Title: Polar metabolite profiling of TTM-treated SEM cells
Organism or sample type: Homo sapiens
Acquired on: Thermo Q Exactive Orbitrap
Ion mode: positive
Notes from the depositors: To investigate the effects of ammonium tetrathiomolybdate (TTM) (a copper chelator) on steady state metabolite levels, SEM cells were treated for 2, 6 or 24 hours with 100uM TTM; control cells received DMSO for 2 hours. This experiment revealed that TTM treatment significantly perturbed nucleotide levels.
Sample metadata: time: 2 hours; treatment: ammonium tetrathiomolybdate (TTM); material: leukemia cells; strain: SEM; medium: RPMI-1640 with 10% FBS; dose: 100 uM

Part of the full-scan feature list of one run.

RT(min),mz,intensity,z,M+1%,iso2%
8.04,151.051,2.4e5,-,-,-
8.06,166.072,8.5e5,-,-,-
8.06,301.104,7.2e5,-,-,-
8.06,127.051,6.9e5,-,-,-
8.06,359.109,5.2e5,-,-,-
8.06,98.984,4.5e5,-,-,-
8.06,164.056,4.1e5,-,-,-
8.06,273.080,3.7e5,-,-,-
8.06,333.130,3.4e5,-,-,-
8.06,349.020,3.2e5,-,-,-
8.06,227.067,2.9e5,-,-,-
8.06,299.124,2.8e5,-,-,-
8.06,297.109,2.6e5,-,-,-
8.08,303.119,9.8e5,-,-,-
8.08,315.119,8.5e5,-,-,-
8.08,362.109,8.0e5,-,-,-
8.08,348.093,7.0e5,-,-,-
8.08,289.104,7.0e5,-,-,-
8.08,193.083,6.2e5,-,-,-
8.08,173.021,5.6e5,-,-,-
8.08,398.073,5.3e5,-,-,-
8.08,305.098,5.3e5,-,-,-
8.08,180.087,4.6e5,-,-,-
8.08,394.135,4.5e5,-,-,-
8.08,342.049,4.2e5,-,-,-
8.08,363.050,3.8e5,-,-,-
8.08,315.081,3.7e5,-,-,-
8.08,424.146,3.4e5,-,-,-
8.08,388.125,3.0e5,-,-,-
8.08,85.029,3.0e5,-,-,-
8.08,327.119,3.0e5,-,-,-
8.08,147.029,2.5e5,-,-,-
8.08,305.002,2.5e5,-,-,-
8.08,210.097,2.3e5,-,-,-
8.08,332.109,2.3e5,-,-,-
8.10,84.045,9.4e5,-,-,-
8.10,324.093,8.3e5,-,-,-
8.10,275.088,8.0e5,-,-,-
8.10,344.099,6.7e5,-,-,-
8.10,300.072,6.4e5,-,-,-
8.10,268.082,5.6e5,-,-,-
8.10,305.112,5.2e5,-,-,-
8.10,175.072,4.8e5,-,-,-
8.10,158.045,4.5e5,-,-,-
8.10,297.028,4.3e5,-,-,-
8.10,306.083,4.1e5,-,-,-
8.10,127.039,4.1e5,-,-,-
8.10,386.109,3.9e5,-,-,-
8.10,233.066,3.8e5,-,-,-
8.10,218.103,3.7e5,-,-,-
8.10,329.099,3.7e5,-,-,-
8.10,190.035,3.6e5,-,-,-
8.10,371.109,3.3e5,-,-,-
8.10,270.061,3.2e5,-,-,-
8.10,279.091,3.2e5,-,-,-
8.10,230.140,2.8e5,-,-,-
8.10,227.056,2.8e5,-,-,-
8.10,279.119,2.8e5,-,-,-
8.10,401.120,2.6e5,-,-,-
8.10,168.077,2.6e5,-,-,-
8.10,437.119,2.4e5,-,-,-
8.10,360.130,2.3e5,-,-,-
8.10,416.120,2.0e5,-,-,-
8.10,230.086,2.0e5,-,-,-
8.12,364.125,8.9e5,-,-,-
8.12,216.051,8.0e5,-,-,-
8.12,314.088,7.2e5,-,-,-
8.12,110.024,7.1e5,-,-,-
8.12,218.066,5.8e5,-,-,-
8.12,335.109,5.7e5,-,-,-
8.12,302.054,5.3e5,-,-,-
8.12,330.082,5.3e5,-,-,-
8.12,296.098,5.3e5,-,-,-
8.12,90.055,5.2e5,-,-,-
8.12,313.104,4.8e5,-,-,-
8.12,269.077,4.6e5,-,-,-
8.12,333.082,4.3e5,-,-,-
8.12,254.066,4.2e5,-,-,-
8.12,268.046,4.1e5,-,-,-
8.12,206.066,4.0e5,-,-,-
8.12,307.114,3.7e5,-,-,-
8.12,342.083,3.3e5,-,-,-
8.12,372.093,3.1e5,-,-,-
8.12,402.104,3.0e5,-,-,-
8.12,311.088,3.0e5,-,-,-
8.12,296.077,2.7e5,-,-,-
8.12,312.072,2.2e5,-,-,-
8.12,370.114,2.2e5,-,-,-
8.12,339.121,2.1e5,-,-,-
8.14,185.064,9.0e5,-,-,-
8.14,337.021,8.8e5,-,-,-
8.14,183.041,6.9e5,-,-,-
8.14,284.077,6.3e5,-,-,-
8.14,241.082,6.2e5,-,-,-
8.14,343.114,5.4e5,-,-,-
8.14,336.130,5.1e5,-,-,-
8.14,181.061,5.0e5,-,-,-
8.14,374.109,5.0e5,-,-,-
8.14,125.035,4.9e5,-,-,-
8.14,288.071,4.8e5,-,-,-
8.14,281.068,4.6e5,-,-,-
8.14,226.093,4.2e5,-,-,-
8.14,378.151,4.1e5,-,-,-
8.14,403.135,3.7e5,-,-,-
8.14,347.118,3.6e5,-,-,-
8.14,366.141,3.6e5,-,-,-
8.14,487.088,3.5e5,-,-,-
8.14,188.056,3.3e5,-,-,-
8.14,406.135,3.2e5,-,-,-
8.14,390.104,2.8e5,-,-,-
8.14,345.130,2.8e5,-,-,-
8.14,356.119,2.7e5,-,-,-
8.14,414.998,2.5e5,-,-,-
8.14,116.107,2.5e5,-,-,-
8.16,471.128,9.9e5,-,-,-
8.16,332.098,8.9e5,-,-,-
8.16,380.120,5.7e5,-,-,-
8.16,348.130,5.5e5,-,-,-
8.16,360.093,4.7e5,-,-,-
8.16,263.096,4.4e5,-,-,-
8.16,404.120,3.9e5,-,-,-
8.16,470.131,3.9e5,-,-,-
8.16,207.098,3.7e5,-,-,-
8.16,400.126,3.5e5,-,-,-
8.16,128.071,3.2e5,-,-,-
8.16,415.010,3.0e5,-,-,-
8.16,89.108,2.9e5,-,-,-
8.16,319.103,2.6e5,-,-,-
8.16,308.135,2.6e5,-,-,-
8.16,414.103,2.6e5,-,-,-
8.16,213.051,2.4e5,-,-,-
8.18,306.015,5.9e5,-,-,-
8.18,138.055,5.1e5,-,-,-
8.18,87.092,4.3e5,-,-,-
8.18,147.077,4.0e5,-,-,-
8.18,376.125,3.9e5,-,-,-
8.18,265.112,3.8e5,-,-,-
8.18,148.097,3.6e5,-,-,-
8.18,253.082,3.3e5,-,-,-
8.18,438.125,2.3e5,-,-,-
8.18,430.137,2.2e5,-,-,-
8.18,323.117,1.9e5,-,-,-
8.20,158.093,8.0e5,-,-,-
8.20,287.077,5.1e5,-,-,-
8.20,200.104,4.2e5,-,-,-
8.24,321.130,4.1e5,-,-,-
8.24,98.097,2.6e5,-,-,-
8.24,277.112,2.5e5,-,-,-
8.24,114.111,2.4e5,-,-,-
8.26,418.136,2.0e5,-,-,-
8.27,196.074,6.9e5,-,-,-
8.27,319.024,5.2e5,-,-,-
8.27,325.032,4.3e5,-,-,-
8.27,147.040,4.1e5,-,-,-
8.27,316.114,2.2e5,-,-,-
8.27,194.045,2.1e5,-,-,-
8.27,296.133,2.1e5,-,-,-
8.27,346.076,2.1e5,-,-,-
8.27,254.088,2.0e5,-,-,-
8.27,247.140,1.9e5,-,-,-
8.27,466.157,1.7e5,-,-,-
8.29,194.118,7.4e5,-,-,-
8.29,299.088,5.8e5,-,-,-
8.29,345.081,5.7e5,-,-,-
8.29,497.062,5.0e5,-,-,-
8.29,275.124,3.8e5,-,-,-
8.29,707.077,3.4e5,-,-,-
8.29,331.045,3.1e5,-,-,-
8.29,219.108,3.0e5,-,-,-
8.29,269.066,3.0e5,-,-,-
8.29,433.097,2.8e5,-,-,-
8.29,388.125,2.6e5,-,-,-
8.29,240.098,2.2e5,-,-,-
8.31,446.055,9.5e5,-,-,-
8.31,336.054,8.0e5,-,-,-
8.31,340.124,6.8e5,-,-,-
8.31,331.114,5.0e5,-,-,-
8.31,342.045,4.9e5,-,-,-
8.31,393.051,3.9e5,-,-,-
8.31,265.104,3.8e5,-,-,-
8.31,283.050,3.5e5,-,-,-
8.31,305.088,3.5e5,-,-,-
8.31,395.048,2.5e5,-,-,-
8.31,137.071,2.5e5,-,-,-
8.31,381.151,2.4e5,-,-,-
8.31,173.064,1.8e5,-,-,-
8.33,444.058,9.5e5,-,-,-
8.33,499.058,7.4e5,-,-,-
8.33,448.052,6.9e5,-,-,-
8.33,719.060,6.7e5,-,-,-
8.33,179.041,6.2e5,-,-,-
8.33,177.044,5.8e5,-,-,-
8.33,285.048,5.4e5,-,-,-
8.33,391.054,4.7e5,-,-,-
8.33,287.045,4.5e5,-,-,-
8.33,403.086,4.5e5,-,-,-
8.33,368.156,2.9e5,-,-,-
8.33,281.077,2.3e5,-,-,-
8.33,349.124,2.3e5,-,-,-
8.33,436.146,2.1e5,-,-,-
